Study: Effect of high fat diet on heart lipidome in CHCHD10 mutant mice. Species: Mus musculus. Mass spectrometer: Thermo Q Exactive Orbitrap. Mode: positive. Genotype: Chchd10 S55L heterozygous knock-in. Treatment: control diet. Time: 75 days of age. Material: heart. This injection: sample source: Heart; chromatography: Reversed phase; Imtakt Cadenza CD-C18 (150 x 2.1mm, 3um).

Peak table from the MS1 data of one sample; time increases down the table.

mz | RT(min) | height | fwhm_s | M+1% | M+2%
336.3104 | 6.96 | 3.0e5 | 8 | 15 | -
440.3728 | 7.00 | 2.9e5 | 10 | 30 | -
314.3413 | 7.00 | 2.7e5 | 7 | 18 | -
468.3080 | 7.04 | 2.5e6 | 8 | 26 | 4
490.2899 | 7.04 | 5.9e5 | 8 | 26 | -
486.2951 | 7.06 | 2.2e6 | 10 | 25 | 4
508.2772 | 7.06 | 8.3e5 | 10 | 27 | -
440.3138 | 7.06 | 5.1e5 | 8 | 27 | -
284.3308 | 7.16 | 7.0e6 | 10 | 20 | 2
546.3527 | 7.16 | 2.2e6 | 10 | 28 | 4
562.3264 | 7.16 | 4.7e5 | 9 | 28 | -
466.3299 | 7.18 | 3.4e5 | 9 | 33 | -
393.2970 | 7.18 | 3.2e5 | 60 | - | -
511.3176 | 7.20 | 4.6e5 | 9 | 28 | -
550.3866 | 7.25 | 2.4e6 | 9 | 30 | 6
270.3152 | 7.25 | 1.2e6 | 9 | 21 | -
480.4046 | 7.31 | 9.3e5 | 10 | 34 | -
472.3994 | 7.31 | 7.9e5 | 11 | 28 | 5
327.3004 | 7.31 | 4.9e5 | 9 | 24 | -
498.4146 | 7.39 | 8.5e5 | 6 | - | -
354.3360 | 7.39 | 3.0e5 | 12 | - | -
666.3091 | 7.41 | 4.9e5 | 6 | - | -
608.3232 | 7.43 | 1.4e6 | 14 | - | -
554.1758 | 7.43 | 1.1e6 | 7 | - | -
823.4972 | 7.43 | 8.1e5 | 8 | - | -
622.4079 | 7.43 | 7.4e5 | 14 | - | -
371.1001 | 7.43 | 6.5e5 | 8 | - | -
626.2951 | 7.43 | 6.5e5 | 13 | - | -
805.0249 | 7.45 | 2.1e6 | 8 | 78 | -
1074.1915 | 7.45 | 1.8e6 | 8 | 185 | -
1066.7055 | 7.45 | 1.7e6 | 5 | 111 | -
850.5211 | 7.45 | 9.3e5 | 8 | - | -
482.3236 | 7.47 | 4.0e6 | 10 | 26 | -
1059.2209 | 7.47 | 2.8e6 | 7 | 74 | -
543.3417 | 7.47 | 2.1e6 | 9 | 79 | -
1109.6950 | 7.47 | 9.6e5 | 6 | - | -
812.5096 | 7.47 | 8.9e5 | 8 | 154 | -
261.9302 | 7.47 | 3.4e5 | 6 | - | -
1085.6875 | 7.49 | 6.6e6 | 8 | 51 | 25
506.3584 | 7.49 | 6.5e6 | 7 | 35 | -
1070.2159 | 7.49 | 5.3e6 | 8 | 29 | -
808.0318 | 7.49 | 4.0e6 | 9 | 85 | -
1058.7183 | 7.49 | 1.2e6 | 8 | - | -
374.3618 | 7.49 | 1.2e6 | 10 | - | -
551.3292 | 7.49 | 9.2e5 | 10 | - | -
552.8309 | 7.49 | 8.7e5 | 8 | - | -
341.3040 | 7.49 | 8.0e5 | 9 | - | -
809.5373 | 7.49 | 5.8e5 | 10 | - | -
847.5140 | 7.49 | 3.1e5 | 7 | - | -
809.0346 | 7.50 | 1.7e6 | 9 | - | -
1154.6915 | 7.50 | 1.6e6 | 12 | 62 | -
561.8160 | 7.50 | 9.7e5 | 10 | - | -
1100.6450 | 7.50 | 9.6e5 | 9 | - | -
550.8274 | 7.50 | 7.9e5 | 9 | - | -
552.3281 | 7.50 | 7.7e5 | 10 | - | -
824.0008 | 7.50 | 7.6e5 | 8 | - | -
1111.7024 | 7.50 | 6.5e5 | 5 | 210 | -
1073.7487 | 7.52 | 4.7e6 | 7 | 54 | 25
614.3397 | 7.52 | 1.9e6 | 16 | - | -
1005.6854 | 7.52 | 1.4e6 | 7 | - | -
786.5985 | 7.52 | 1.1e6 | 13 | - | -
1027.6662 | 7.52 | 7.3e5 | 8 | - | -
614.3624 | 7.52 | 5.3e5 | 12 | - | -
526.4273 | 7.52 | 4.2e5 | 3 | - | -
1095.7303 | 7.54 | 1.2e6 | 7 | 83 | -
679.4758 | 7.56 | 1.2e6 | 14 | - | -
733.4363 | 7.56 | 4.8e5 | 5 | - | -
780.5565 | 7.56 | 3.9e5 | 8 | - | -
482.4037 | 7.56 | 3.0e5 | 23 | - | -
572.3671 | 7.58 | 2.8e6 | 8 | 30 | -
631.3288 | 7.58 | 1.9e6 | 9 | - | -
588.3415 | 7.58 | 7.8e5 | 8 | - | -
666.3086 | 7.58 | 6.9e5 | 7 | - | -
582.4210 | 7.58 | 5.1e5 | 3 | - | -
687.2777 | 7.58 | 4.4e5 | 7 | 50 | -
604.3086 | 7.58 | 4.3e5 | 6 | 21 | 33
647.3019 | 7.58 | 3.8e5 | 7 | - | -
809.5767 | 7.60 | 3.6e5 | 14 | 29 | -
689.2850 | 7.60 | 2.7e5 | 4 | - | -
784.5763 | 7.62 | 7.4e5 | 9 | 48 | -
452.3122 | 7.64 | 4.4e5 | 8 | 25 | -
300.2891 | 7.66 | 1.3e6 | 8 | 21 | -
563.3482 | 7.68 | 7.1e5 | 8 | 36 | -
411.3029 | 7.68 | 3.4e5 | 9 | 38 | -
393.2970 | 7.68 | 3.2e5 | 45 | - | -
376.3178 | 7.70 | 7.6e5 | 14 | 29 | -
541.3655 | 7.70 | 7.0e5 | 9 | 36 | -
399.3935 | 7.70 | 2.7e5 | 14 | - | -
694.4632 | 7.72 | 6.0e5 | 12 | 54 | 16
1049.6491 | 7.72 | 4.9e5 | 7 | 53 | -
540.4453 | 7.72 | 3.7e5 | 16 | - | -
611.2649 | 7.72 | 3.5e5 | 5 | - | -
314.3409 | 7.74 | 7.0e6 | 12 | 21 | 3
354.3358 | 7.74 | 2.2e6 | 13 | 25 | -
510.3547 | 7.74 | 9.0e5 | 8 | 27 | -
1047.7336 | 7.74 | 4.2e5 | 6 | - | -
1030.5897 | 7.74 | 3.5e5 | 14 | - | -
670.5094 | 7.74 | 3.4e5 | 8 | 46 | -
420.3312 | 7.74 | 3.3e5 | 28 | 31 | -
532.3364 | 7.74 | 2.9e5 | 8 | - | -
1027.6672 | 7.76 | 2.7e6 | 9 | 53 | 19
1008.6057 | 7.76 | 1.3e6 | 12 | 32 | 7
740.5501 | 7.76 | 1.3e6 | 8 | 46 | 11
566.2752 | 7.76 | 6.6e5 | 13 | 28 | -
1016.5483 | 7.76 | 4.7e5 | 10 | - | -
1008.1029 | 7.76 | 4.0e5 | 10 | - | -
650.4376 | 7.76 | 3.7e5 | 6 | 32 | -
940.1937 | 7.76 | 3.5e5 | 6 | - | -
579.2693 | 7.76 | 3.0e5 | 13 | - | -
464.3127 | 7.78 | 4.9e6 | 9 | 28 | 4
341.3042 | 7.78 | 4.0e6 | 9 | 23 | 3
1005.6854 | 7.78 | 3.7e6 | 8 | 55 | 17
583.4434 | 7.78 | 5.4e5 | 8 | 25 | -
1004.5952 | 7.78 | 4.4e5 | 9 | 77 | -
1041.5403 | 7.78 | 3.0e5 | 13 | 60 | 65
520.2795 | 7.80 | 6.7e6 | 9 | 28 | 7
1001.5892 | 7.80 | 1.5e6 | 9 | 58 | 26
336.3252 | 7.80 | 1.2e6 | 13 | 27 | -
986.1218 | 7.80 | 8.1e5 | 7 | 35 | -
1023.5707 | 7.80 | 7.3e5 | 10 | 52 | 27
1017.5558 | 7.80 | 5.3e5 | 9 | 55 | 93
787.6023 | 7.80 | 4.1e5 | 16 | - | -
310.3092 | 7.80 | 3.9e5 | 9 | 32 | -
741.9543 | 7.80 | 3.7e5 | 8 | 64 | -
839.0990 | 7.80 | 3.6e5 | 14 | - | -
788.6132 | 7.80 | 3.5e5 | 18 | 45 | -
993.6041 | 7.80 | 3.4e5 | 8 | 123 | -
497.3425 | 7.80 | 3.3e5 | 13 | - | -
461.2622 | 7.80 | 3.1e5 | 9 | - | -
1038.5338 | 7.80 | 3.1e5 | 10 | 84 | -
319.2987 | 7.80 | 3.1e5 | 13 | 20 | -
501.2969 | 7.80 | 2.9e5 | 10 | 97 | -
421.2706 | 7.80 | 2.7e5 | 9 | - | -
1007.6024 | 7.82 | 2.8e6 | 10 | - | -
996.6111 | 7.82 | 5.2e5 | 9 | 116 | -
588.2576 | 7.82 | 5.0e5 | 13 | - | -
576.4003 | 7.82 | 2.9e5 | 11 | 44 | -
566.3805 | 7.84 | 2.3e6 | 8 | 32 | 7
989.6552 | 7.84 | 5.4e5 | 7 | 46 | 20
1005.0961 | 7.84 | 3.5e5 | 9 | 96 | -
526.2869 | 7.86 | 2.9e6 | 16 | 26 | -
508.3390 | 7.86 | 2.5e6 | 9 | 27 | -
1029.5855 | 7.86 | 7.3e5 | 14 | - | -
542.2607 | 7.86 | 5.5e5 | 16 | - | -
594.2743 | 7.86 | 3.4e5 | 15 | - | -
326.3047 | 7.87 | 1.8e6 | 11 | 25 | -
530.3206 | 7.87 | 5.4e5 | 8 | 27 | -
496.4199 | 7.87 | 3.6e5 | 17 | 22 | -
838.5967 | 7.87 | 3.4e5 | 15 | 39 | -
696.5244 | 7.89 | 1.8e6 | 8 | 37 | 10
611.2649 | 7.89 | 3.6e5 | 10 | 31 | -
560.3680 | 7.91 | 6.7e5 | 11 | 28 | -
786.5993 | 7.91 | 6.0e5 | 18 | - | -
626.4825 | 7.91 | 3.5e5 | 7 | 37 | -
810.5998 | 7.91 | 3.0e5 | 14 | 59 | -
373.2109 | 7.93 | 4.8e5 | 8 | 28 | -
664.4535 | 7.93 | 4.1e5 | 10 | 36 | -
435.1814 | 7.93 | 2.7e5 | 8 | 28 | -
538.3864 | 7.99 | 3.7e6 | 12 | 29 | 5
652.4995 | 8.06 | 1.7e6 | 10 | 37 | 8
508.3765 | 8.06 | 1.1e6 | 10 | 31 | 4
608.4729 | 8.22 | 1.3e6 | 9 | 35 | 8
282.2788 | 8.28 | 9.0e5 | 12 | 22 | -
431.3836 | 8.30 | 4.0e6 | 10 | 28 | 4
560.3681 | 8.30 | 2.4e6 | 11 | 31 | 6
678.4697 | 8.30 | 1.7e6 | 13 | 40 | 11
510.3915 | 8.30 | 1.7e6 | 10 | 28 | 7
445.3988 | 8.30 | 3.8e5 | 10 | 36 | -
576.3422 | 8.30 | 3.2e5 | 11 | 31 | -
424.2817 | 8.32 | 3.0e6 | 10 | 25 | 5
270.2423 | 8.32 | 1.5e6 | 8 | 20 | -
771.6448 | 8.32 | 9.1e5 | 7 | 46 | 12
271.2263 | 8.32 | 8.5e5 | 8 | 17 | -
362.3024 | 8.32 | 7.9e5 | 8 | 21 | -
406.2922 | 8.32 | 6.0e5 | 8 | 26 | -
266.1722 | 8.32 | 5.8e5 | 10 | 19 | -
444.3792 | 8.32 | 5.3e5 | 10 | 18 | -
473.4307 | 8.32 | 4.5e5 | 8 | 29 | -
793.6264 | 8.32 | 4.2e5 | 7 | 41 | -
487.4465 | 8.32 | 4.2e5 | 7 | 33 | -
368.3155 | 8.32 | 3.7e5 | 8 | 28 | -
459.4149 | 8.32 | 2.9e5 | 8 | 24 | -
430.3634 | 8.34 | 1.7e6 | 8 | 27 | 4
563.3484 | 8.34 | 3.9e5 | 10 | 36 | -
444.3308 | 8.34 | 3.3e5 | 10 | 24 | -
907.3485 | 8.36 | 4.3e6 | 8 | 54 | 19
930.4248 | 8.36 | 3.0e6 | 10 | 63 | 20
986.4872 | 8.36 | 2.9e6 | 8 | 68 | 23
972.4718 | 8.36 | 1.8e6 | 8 | 65 | 25
923.3224 | 8.36 | 1.3e6 | 10 | 55 | 24
929.4046 | 8.36 | 5.7e5 | 8 | - | -
958.4562 | 8.36 | 5.6e5 | 8 | 52 | 20
361.1666 | 8.36 | 4.5e5 | 8 | 19 | 38
944.4419 | 8.36 | 3.9e5 | 8 | 62 | -
429.1541 | 8.36 | 3.8e5 | 8 | 19 | 35
418.2157 | 8.36 | 3.4e5 | 8 | 34 | -
349.2108 | 8.36 | 2.8e5 | 10 | - | -
411.1813 | 8.38 | 4.9e5 | 8 | 21 | -
564.4465 | 8.40 | 1.1e6 | 8 | 35 | 7
790.5584 | 8.40 | 2.9e5 | 12 | 53 | 22
